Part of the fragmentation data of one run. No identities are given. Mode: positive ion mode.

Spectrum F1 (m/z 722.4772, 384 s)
495.2703: 0.08; 551.3350: 0.08; 552.3378: 0.06; 586.6434: 0.03; 607.3960: 0.18; 608.3951: 0.03; 663.4559: 0.35; 664.4597: 0.14; 685.4388: 1.00; 686.4391: 0.45

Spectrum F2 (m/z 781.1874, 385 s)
124.0892: 0.05; 223.0611: 0.04; 300.0681: 0.05; 359.0339: 0.04; 371.1026: 0.07; 372.1096: 0.07; 373.0990: 0.10; 446.1249: 0.08; 447.1188: 0.06; 781.1870: 1.00

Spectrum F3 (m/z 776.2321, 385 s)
207.0347: 0.15; 223.0628: 0.21; 281.0533: 0.26; 299.0616: 0.18; 355.0692: 1.00; 359.0334: 0.24; 371.1025: 0.55; 372.1083: 0.38; 429.0920: 0.20; 445.1277: 0.18

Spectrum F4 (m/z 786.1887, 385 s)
122.0960: 0.06; 268.9754: 0.05; 403.7329: 0.05; 505.0179: 0.05; 663.4590: 0.05; 665.4783: 0.05; 782.1886: 0.61; 783.1870: 1.00; 784.1826: 0.67; 786.1843: 0.08

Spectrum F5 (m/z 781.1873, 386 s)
124.0922: 0.05; 297.0899: 0.04; 300.0678: 0.07; 355.0664: 0.06; 372.1079: 0.13; 373.1073: 0.16; 446.1199: 0.04; 503.1111: 0.05; 505.1153: 0.05; 781.1863: 1.00

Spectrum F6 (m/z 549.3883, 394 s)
107.9677: 0.52; 197.9750: 0.63; 206.8971: 0.61; 272.2655: 0.60; 298.3462: 0.84; 386.7323: 0.63; 415.9109: 1.00; 471.1068: 0.58; 547.5063: 0.63; 549.3834: 0.61

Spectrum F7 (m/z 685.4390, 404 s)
82.9438: 0.04; 184.8893: 0.05; 192.8847: 0.06; 290.9459: 0.04; 344.9737: 0.04; 371.8270: 0.05; 419.3037: 0.05; 428.1707: 0.04; 681.9316: 0.05; 685.4356: 1.00

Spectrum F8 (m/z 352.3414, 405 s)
75.0260: 0.09; 80.9480: 0.08; 91.0574: 0.09; 97.1027: 0.08; 147.1187: 0.11; 158.9698: 0.10; 259.2487: 0.07; 329.3245: 1.00; 330.3252: 0.12; 352.3390: 0.56

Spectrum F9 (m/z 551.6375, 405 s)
134.9776: 0.07; 216.9196: 0.09; 248.8638: 0.06; 298.3441: 0.08; 299.1280: 0.07; 342.0295: 0.06; 358.7150: 0.06; 489.9321: 0.06; 549.4722: 0.06; 551.6321: 1.00

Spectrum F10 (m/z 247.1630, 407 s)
80.9467: 0.11; 124.0863: 1.00; 125.0478: 0.05; 125.0867: 0.05; 148.0877: 0.06; 181.9772: 0.06; 206.1414: 0.05; 232.8436: 0.05; 245.0992: 0.06; 247.1615: 0.15

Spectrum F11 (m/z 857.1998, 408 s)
245.1363: 0.07; 356.0693: 0.15; 554.2780: 0.07; 613.0513: 0.10; 654.0255: 0.07; 720.0059: 0.08; 740.2780: 0.08; 853.7059: 0.07; 855.2123: 1.00; 857.1993: 0.63

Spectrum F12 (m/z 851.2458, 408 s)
266.9981: 0.41; 297.0838: 0.55; 299.0628: 0.47; 355.0705: 1.00; 356.0720: 0.37; 357.0725: 0.43; 371.1042: 0.96; 372.1064: 0.69; 429.0915: 0.46; 445.1173: 0.60

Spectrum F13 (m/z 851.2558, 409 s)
223.0650: 0.47; 267.0041: 0.24; 299.0520: 0.25; 355.0720: 0.55; 371.1045: 1.00; 372.1020: 0.33; 373.1013: 0.26; 429.0949: 0.34; 430.0849: 0.22; 445.1224: 0.40

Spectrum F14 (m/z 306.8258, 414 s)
80.9466: 1.00; 82.9440: 0.20; 90.9744: 0.07; 107.9674: 0.09; 138.9073: 0.43; 140.9031: 0.12; 190.9045: 0.07; 304.9762: 0.04; 305.1594: 0.90; 305.2474: 0.06

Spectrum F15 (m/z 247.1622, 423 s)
80.9452: 0.05; 107.9671: 0.05; 124.0885: 1.00; 125.0867: 0.10; 148.0861: 0.04; 154.9793: 0.04; 165.1131: 0.10; 189.1137: 0.07; 205.0002: 0.04; 206.1420: 0.04

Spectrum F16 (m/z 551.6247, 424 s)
163.0763: 0.10; 240.1289: 0.12; 241.0207: 0.09; 258.9413: 0.10; 268.8349: 0.11; 298.3486: 0.15; 386.2268: 0.13; 399.8820: 0.12; 466.8882: 0.10; 551.6324: 1.00

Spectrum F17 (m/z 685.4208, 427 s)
200.8603: 0.46; 256.9616: 0.62; 340.1654: 0.51; 430.0892: 1.00; 451.2186: 0.49; 568.9427: 0.58; 664.4699: 0.51; 682.4418: 0.49; 683.4348: 0.58; 683.5927: 0.52

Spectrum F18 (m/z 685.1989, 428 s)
158.9653: 0.64; 270.9894: 0.60; 299.0787: 0.85; 328.9075: 0.55; 429.0908: 1.00; 517.8515: 0.63; 602.8502: 0.52; 627.5765: 0.65; 682.6185: 0.63; 683.4328: 0.88

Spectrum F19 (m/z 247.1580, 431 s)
107.9684: 0.05; 124.0874: 1.00; 125.0901: 0.14; 165.1144: 0.15; 189.0910: 0.05; 189.1151: 0.08; 204.9886: 0.05; 206.1463: 0.05; 207.1420: 0.05; 232.8612: 0.06

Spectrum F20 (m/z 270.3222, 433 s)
82.9429: 0.67; 104.9920: 0.62; 122.1108: 0.96; 135.0041: 0.46; 186.2249: 0.54; 195.9993: 1.00; 209.9845: 0.50

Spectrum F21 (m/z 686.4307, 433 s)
153.1240: 0.72; 212.0133: 0.67; 344.0166: 0.67; 355.0674: 0.84; 359.0305: 0.72; 395.8394: 1.00; 415.0421: 0.72; 429.0818: 0.71; 519.0012: 0.72; 684.2027: 0.81

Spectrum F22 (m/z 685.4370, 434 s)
140.0671: 0.13; 201.1154: 0.10; 239.0967: 0.14; 323.1370: 0.08; 355.0692: 0.08; 367.3532: 0.10; 429.0976: 0.14; 456.8805: 0.09; 522.2691: 0.09; 685.4366: 1.00

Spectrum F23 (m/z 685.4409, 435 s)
212.9768: 0.06; 216.9259: 0.05; 239.1026: 0.06; 261.1349: 0.06; 355.0696: 0.05; 429.0896: 0.21; 431.0778: 0.05; 456.9322: 0.05; 480.7521: 0.06; 685.4381: 1.00

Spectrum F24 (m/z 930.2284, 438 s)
270.8497: 0.19; 288.8367: 0.20; 299.1521: 0.22; 371.1025: 0.30; 373.0995: 0.55; 602.7915: 0.19; 603.7521: 0.25; 628.9191: 0.22; 891.6329: 0.23; 930.2308: 1.00

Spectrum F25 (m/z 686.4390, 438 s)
172.9610: 0.20; 187.9947: 0.23; 204.9840: 0.21; 216.9237: 0.43; 331.1858: 0.23; 362.0225: 0.24; 430.0909: 0.26; 451.9012: 0.22; 518.0850: 0.24; 686.4427: 1.00

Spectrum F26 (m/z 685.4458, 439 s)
90.9766: 0.11; 132.9811: 0.12; 186.9936: 0.12; 216.9245: 0.13; 296.8544: 0.12; 334.8478: 0.18; 380.9631: 0.12; 421.7843: 0.12; 683.4404: 0.13; 685.4359: 1.00

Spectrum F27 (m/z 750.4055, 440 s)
353.1018: 0.09; 398.8429: 0.13; 487.1814: 0.09; 693.3607: 0.19; 709.3794: 1.00; 710.3884: 0.36; 711.3891: 0.48; 712.3765: 0.36; 725.5052: 0.10; 747.5685: 0.09

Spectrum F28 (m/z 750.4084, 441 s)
80.9482: 0.08; 106.9665: 0.06; 387.2012: 0.07; 693.3502: 0.14; 694.3455: 0.07; 709.3794: 1.00; 710.3814: 0.46; 711.3752: 0.48; 712.3870: 0.13; 713.3986: 0.09

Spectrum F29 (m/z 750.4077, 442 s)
80.9473: 0.06; 333.0695: 0.03; 693.3399: 0.11; 694.3470: 0.04; 695.3510: 0.06; 709.3821: 1.00; 710.3835: 0.37; 711.3768: 0.37; 712.3782: 0.18; 713.3883: 0.05

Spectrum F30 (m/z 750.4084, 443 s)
331.1468: 0.06; 693.3465: 0.17; 694.3414: 0.05; 695.3403: 0.06; 696.3472: 0.04; 709.3809: 1.00; 710.3821: 0.42; 711.3791: 0.56; 712.3828: 0.26; 750.4197: 0.04

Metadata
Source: Homo sapiens
MS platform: maXis
Study: DrugMetabolism
Keywords: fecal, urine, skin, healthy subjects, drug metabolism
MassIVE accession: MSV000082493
